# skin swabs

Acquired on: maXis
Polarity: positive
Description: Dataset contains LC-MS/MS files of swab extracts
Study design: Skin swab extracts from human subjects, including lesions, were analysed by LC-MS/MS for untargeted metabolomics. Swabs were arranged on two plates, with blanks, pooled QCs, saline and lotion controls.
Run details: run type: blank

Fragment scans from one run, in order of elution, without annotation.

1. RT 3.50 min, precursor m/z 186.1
m/z | Height
75.0 | 8
105.9 | 9
125.0 | 9
127.1 | 13
140.1 | 8
142.0 | 9
145.1 | 22
145.9 | 12
146.0 | 7
146.1 | 7
163.1 | 52
163.1 | 8
163.2 | 2
163.9 | 9
163.9 | 12
164.1 | 6
169.1 | 3
169.8 | 2
170.0 | 8
176.4 | 4
186.1 | 100

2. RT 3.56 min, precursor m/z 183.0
m/z | Height
98.0 | 15
114.0 | 21
132.0 | 22
141.0 | 24
142.0 | 100
145.0 | 16
160.0 | 80
183.0 | 38

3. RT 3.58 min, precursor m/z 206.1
m/z | Height
95.0 | 13
121.0 | 8
129.0 | 9
146.0 | 11
170.1 | 25
188.1 | 16
206.1 | 16
206.1 | 100

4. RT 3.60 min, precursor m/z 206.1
m/z | Height
103.1 | 4
188.1 | 12
189.1 | 10
206.1 | 100

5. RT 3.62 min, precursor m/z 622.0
m/z | Height
212.9 | 3
227.9 | 3
229.9 | 3
248.9 | 2
269.9 | 2
289.9 | 3
290.9 | 4
310.0 | 2
330.0 | 2
332.0 | 5
350.0 | 2
352.0 | 3
352.9 | 2
372.0 | 4
394.0 | 3
414.0 | 4
456.0 | 5
476.0 | 5
478.0 | 4
540.0 | 12
558.0 | 3
622.0 | 100

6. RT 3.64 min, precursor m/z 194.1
m/z | Height
110.0 | 18
147.9 | 4
194.1 | 100

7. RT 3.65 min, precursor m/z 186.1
m/z | Height
101.0 | 3
128.9 | 12
145.1 | 44
145.9 | 13
147.2 | 9
163.1 | 80
163.9 | 17
172.9 | 7
181.1 | 17
181.9 | 5
183.2 | 4
186.1 | 100
186.2 | 11
186.2 | 30
186.3 | 7

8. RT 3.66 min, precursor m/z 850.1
m/z | Height
127.1 | 10
228.1 | 9
296.8 | 6
331.0 | 5
349.0 | 8
409.9 | 5
431.9 | 6
439.0 | 6
452.0 | 6
534.3 | 6
600.5 | 8
655.5 | 6
660.9 | 7
676.0 | 14
808.0 | 100
809.0 | 19
810.7 | 6
824.2 | 17
841.8 | 16
847.9 | 12
848.2 | 14
850.0 | 26

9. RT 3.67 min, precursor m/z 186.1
m/z | Height
117.9 | 16
118.0 | 12
127.1 | 14
135.0 | 9
142.0 | 11
143.0 | 12
144.0 | 12
145.1 | 61
145.9 | 14
146.0 | 14
146.1 | 12
150.1 | 15
163.1 | 12
163.1 | 72
163.9 | 14
168.1 | 9
169.1 | 22
181.1 | 11
182.1 | 13
186.1 | 100
186.2 | 13
186.2 | 39

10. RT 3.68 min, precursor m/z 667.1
m/z | Height
215.1 | 6
241.0 | 6
250.9 | 7
269.9 | 6
270.0 | 10
332.0 | 7
332.8 | 6
334.0 | 6
352.0 | 6
366.7 | 6
372.0 | 6
374.0 | 6
412.0 | 5
440.1 | 7
476.0 | 6
539.1 | 6
540.0 | 15
592.9 | 9
597.1 | 5
622.0 | 100
623.0 | 22
632.3 | 5

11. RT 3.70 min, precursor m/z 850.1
m/z | Height
138.9 | 19
169.1 | 17
234.2 | 22
235.0 | 23
265.2 | 23
317.9 | 29
430.2 | 22
432.0 | 32
500.7 | 19
554.9 | 33
583.0 | 34
644.7 | 21
657.0 | 29
698.0 | 23
808.0 | 100
809.0 | 18
817.0 | 33
819.5 | 19
823.5 | 22
845.4 | 24
850.0 | 46
850.1 | 21

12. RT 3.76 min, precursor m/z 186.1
m/z | Height
76.0 | 6
79.0 | 4
89.0 | 4
127.1 | 8
145.1 | 21
146.1 | 4
146.1 | 4
146.1 | 5
163.1 | 22
163.5 | 1
164.0 | 5
164.1 | 8
164.2 | 2
165.1 | 4
168.1 | 4
169.1 | 1
176.5 | 6
181.1 | 7
186.1 | 100
186.2 | 6
186.3 | 2

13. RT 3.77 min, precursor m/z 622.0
m/z | Height
187.0 | 1
205.0 | 1
266.0 | 1
267.9 | 2
289.9 | 2
296.9 | 1
310.0 | 1
332.0 | 1
374.0 | 2
393.0 | 1
394.0 | 4
414.0 | 2
458.0 | 1
476.0 | 2
478.0 | 3
479.0 | 3
540.0 | 10
541.0 | 1
558.0 | 2
559.0 | 1
621.9 | 1
622.0 | 100

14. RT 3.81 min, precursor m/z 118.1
m/z | Height
76.9 | 7
117.9 | 6
118.0 | 8
118.1 | 100
118.1 | 9
118.2 | 3
118.4 | 6

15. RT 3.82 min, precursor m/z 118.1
m/z | Height
118.1 | 100

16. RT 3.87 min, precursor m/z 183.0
m/z | Height
98.0 | 53
98.0 | 11
99.9 | 8
100.9 | 3
102.0 | 11
114.0 | 3
118.9 | 10
130.6 | 14
136.1 | 3
141.0 | 14
141.9 | 19
142.0 | 100
142.1 | 13
151.1 | 15
159.0 | 10
160.0 | 30
178.0 | 17
183.0 | 26
183.1 | 13

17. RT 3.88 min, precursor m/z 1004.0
m/z | Height
140.1 | 12
190.1 | 16
250.2 | 16
319.2 | 30
450.8 | 18
566.3 | 12
624.5 | 11
636.6 | 21
668.3 | 11
726.4 | 12
811.7 | 21
821.0 | 14
852.9 | 11
874.4 | 17
917.8 | 20
944.0 | 100
944.1 | 14
944.1 | 20
945.0 | 24
955.9 | 18
986.1 | 13
992.1 | 21

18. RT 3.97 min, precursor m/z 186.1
m/z | Height
75.1 | 6
118.0 | 3
118.9 | 3
127.1 | 24
128.9 | 6
135.9 | 2
142.0 | 4
143.0 | 3
144.0 | 6
145.1 | 25
146.1 | 14
147.0 | 7
151.1 | 6
159.0 | 5
163.1 | 57
163.9 | 22
164.0 | 4
168.1 | 5
181.1 | 13
184.1 | 7
186.1 | 6
186.1 | 100

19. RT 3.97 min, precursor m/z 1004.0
m/z | Height
166.0 | 19
233.1 | 16
248.0 | 15
345.2 | 18
501.9 | 18
578.6 | 12
580.7 | 12
583.3 | 12
665.0 | 12
760.8 | 12
769.9 | 14
818.7 | 18
884.4 | 14
899.5 | 14
944.0 | 100
944.9 | 13
946.0 | 15
946.6 | 20
975.7 | 14
982.8 | 33
999.1 | 33
1004.1 | 25

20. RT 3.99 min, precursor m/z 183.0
m/z | Height
98.0 | 19
109.1 | 10
114.0 | 10
128.9 | 9
132.0 | 9
140.0 | 12
142.0 | 100
142.0 | 9
143.0 | 8
144.0 | 2
156.0 | 6
160.0 | 53
161.0 | 5
162.0 | 10
165.1 | 7
183.0 | 47
183.0 | 9
183.1 | 8

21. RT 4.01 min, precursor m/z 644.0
m/z | Height
348.0 | 18
419.1 | 11
513.8 | 10
641.1 | 4
644.0 | 16
644.0 | 100

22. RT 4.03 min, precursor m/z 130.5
m/z | Height
89.0 | 17
89.0 | 15
89.5 | 24
99.5 | 25
113.1 | 17
130.2 | 100

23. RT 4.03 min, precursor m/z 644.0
m/z | Height
225.4 | 5
244.1 | 12
294.3 | 6
295.4 | 6
295.8 | 14
298.9 | 22
343.0 | 17
400.7 | 5
438.7 | 4
489.8 | 11
493.0 | 9
530.7 | 10
532.8 | 14
546.0 | 15
550.8 | 14
558.8 | 11
571.7 | 22
610.0 | 18
644.0 | 100

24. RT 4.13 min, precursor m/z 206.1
m/z | Height
76.1 | 18
128.9 | 11
161.0 | 16
166.1 | 13
188.1 | 19
206.1 | 100

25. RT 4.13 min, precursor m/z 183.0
m/z | Height
98.0 | 81
114.9 | 11
141.9 | 23
142.0 | 100
143.0 | 10
160.0 | 44
179.1 | 13
183.0 | 19
183.0 | 21
183.1 | 14

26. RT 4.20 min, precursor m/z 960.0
m/z | Height
101.1 | 38
244.1 | 23
275.1 | 7
339.6 | 15
347.9 | 32
431.9 | 19
637.8 | 27
640.9 | 8
695.6 | 5
695.7 | 13
703.7 | 11
798.1 | 34
830.4 | 19
879.8 | 14
919.8 | 12
922.0 | 17
958.0 | 21
960.0 | 100

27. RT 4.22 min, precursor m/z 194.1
m/z | Height
106.4 | 5
109.0 | 18
152.0 | 11
153.1 | 30
171.0 | 19
194.1 | 100

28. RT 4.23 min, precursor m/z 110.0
m/z | Height
86.5 | 15
88.5 | 2
89.5 | 44
95.5 | 13
98.5 | 100
98.6 | 2
99.0 | 23
102.9 | 15
110.0 | 83

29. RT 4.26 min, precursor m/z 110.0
m/z | Height
89.5 | 18
96.8 | 3
97.9 | 7
98.5 | 100
99.0 | 24
110.0 | 43

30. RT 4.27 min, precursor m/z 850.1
m/z | Height
171.1 | 9
209.0 | 15
228.1 | 15
228.1 | 15
229.1 | 16
320.9 | 13
335.0 | 9
344.2 | 12
401.0 | 9
442.3 | 9
487.7 | 12
557.2 | 14
582.3 | 9
606.9 | 16
654.6 | 10
676.0 | 16
697.0 | 9
702.3 | 15
768.3 | 10
808.0 | 100
809.0 | 18
850.0 | 36
